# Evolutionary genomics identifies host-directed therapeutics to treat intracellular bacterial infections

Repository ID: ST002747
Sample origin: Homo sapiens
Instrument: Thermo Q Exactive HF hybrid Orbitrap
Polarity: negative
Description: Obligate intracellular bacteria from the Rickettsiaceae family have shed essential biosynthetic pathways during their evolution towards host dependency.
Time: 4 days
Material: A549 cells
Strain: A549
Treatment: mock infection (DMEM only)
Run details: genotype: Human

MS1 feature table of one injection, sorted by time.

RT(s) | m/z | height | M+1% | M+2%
496 | 327.0787 | 2.4e5 | - | -
496 | 203.0286 | 2.3e5 | - | -
496 | 217.9757 | 2.2e5 | - | -
496 | 230.0435 | 1.8e5 | - | -
496 | 238.0098 | 1.7e5 | - | -
496 | 320.0130 | 1.2e5 | - | -
496 | 72.0091 | 1.2e5 | - | -
496 | 430.1568 | 5.7e5 | 23 | -
496 | 80.9749 | 3.9e5 | - | -
497 | 289.0679 | 4.9e5 | 9 | -
497 | 418.1125 | 1.7e5 | - | -
497 | 168.9439 | 1.1e5 | - | -
497 | 357.1041 | 7.0e5 | 16 | 4
497 | 171.0775 | 5.3e5 | 7 | -
497 | 374.0942 | 4.9e5 | 11 | -
497 | 423.0912 | 1.7e5 | 15 | 92
497 | 311.0985 | 1.6e5 | - | -
497 | 308.1252 | 1.5e5 | - | -
497 | 193.0652 | 1.4e5 | - | -
497 | 221.9028 | 1.1e5 | - | -
497 | 447.1359 | 1.0e5 | - | -
497 | 78.9591 | 6.8e5 | - | -
497 | 61.9882 | 6.5e5 | - | -
497 | 178.9726 | 3.1e5 | - | -
497 | 267.0987 | 2.5e5 | 15 | -
498 | 138.9706 | 5.2e5 | - | -
499 | 190.0179 | 1.0e5 | - | -
500 | 213.0106 | 1.1e6 | 5 | -
500 | 309.1093 | 6.7e5 | 15 | -
500 | 355.0753 | 4.9e5 | - | -
500 | 289.0265 | 3.8e5 | 8 | -
501 | 159.0774 | 1.1e6 | 6 | -
501 | 245.0213 | 2.5e5 | - | -
501 | 199.0160 | 1.5e5 | - | -
501 | 90.9872 | 2.1e5 | - | -
502 | 295.0935 | 6.0e5 | 13 | -
502 | 360.0873 | 4.4e5 | 13 | -
502 | 889.4487 | 9.9e4 | 33 | -
503 | 381.1449 | 1.5e5 | 12 | -
503 | 173.0931 | 1.4e5 | - | -
503 | 143.0461 | 8.0e5 | - | -
503 | 78.9590 | 3.5e5 | - | -
503 | 215.0076 | 3.4e5 | - | -
503 | 236.0775 | 2.5e5 | - | -
503 | 240.0296 | 1.8e5 | - | -
503 | 233.9299 | 1.6e5 | - | -
503 | 302.1358 | 1.3e5 | - | -
503 | 304.1515 | 1.2e5 | - | -
503 | 288.1202 | 1.0e5 | - | -
503 | 61.9882 | 9.6e5 | - | -
503 | 219.9550 | 7.4e5 | 3 | 4
503 | 187.9418 | 7.3e5 | - | -
503 | 115.0036 | 3.4e5 | - | -
503 | 229.9371 | 3.0e5 | - | -
503 | 191.0197 | 2.5e5 | - | -
503 | 209.9261 | 2.1e5 | - | -
503 | 260.9583 | 2.1e5 | - | -
503 | 215.0328 | 2.0e5 | - | -
503 | 199.8973 | 1.6e5 | - | -
503 | 287.9425 | 1.0e5 | - | -
504 | 232.9315 | 5.5e5 | 16 | -
504 | 359.1937 | 2.2e5 | 17 | -
504 | 395.1703 | 1.0e5 | - | -
504 | 245.1143 | 6.0e5 | 11 | -
504 | 179.0560 | 1.1e5 | - | -
505 | 267.0986 | 3.0e5 | 13 | -
505 | 248.0711 | 1.2e5 | - | -
506 | 211.0013 | 2.0e5 | - | -
506 | 496.1288 | 4.4e5 | 21 | -
506 | 382.1357 | 1.8e5 | 15 | -
506 | 244.1303 | 6.5e5 | 12 | -
506 | 480.1125 | 1.0e5 | 19 | -
507 | 241.0115 | 1.6e5 | - | -
507 | 160.0614 | 1.1e5 | - | -
508 | 377.0857 | 3.7e5 | 14 | 33
508 | 387.1148 | 2.4e5 | 18 | -
508 | 290.0883 | 1.2e5 | 13 | -
508 | 404.1048 | 1.2e5 | - | -
508 | 308.1253 | 3.3e5 | 13 | -
508 | 231.0986 | 1.5e5 | 10 | -
508 | 196.0285 | 1.4e5 | - | -
509 | 133.0142 | 1.1e6 | - | -
509 | 243.0986 | 7.9e5 | 11 | -
509 | 277.0696 | 3.8e5 | 8 | 28
509 | 241.0929 | 2.2e5 | - | -
510 | 189.0880 | 3.9e5 | 7 | -
510 | 126.8809 | 1.8e5 | - | -
510 | 146.9659 | 1.2e5 | - | -
510 | 128.8780 | 1.2e5 | - | -
510 | 170.8708 | 3.6e5 | - | -
510 | 180.8996 | 2.3e5 | - | -
510 | 172.8678 | 2.3e5 | - | -
510 | 258.9159 | 2.2e5 | 6 | 13
510 | 243.0274 | 1.6e5 | - | -
510 | 326.9034 | 1.4e5 | - | -
510 | 187.8609 | 1.0e5 | - | -
510 | 164.8360 | 4.7e5 | - | -
512 | 299.9586 | 1.5e5 | - | -
512 | 297.9616 | 2.1e5 | - | -
512 | 164.0387 | 3.9e5 | - | -
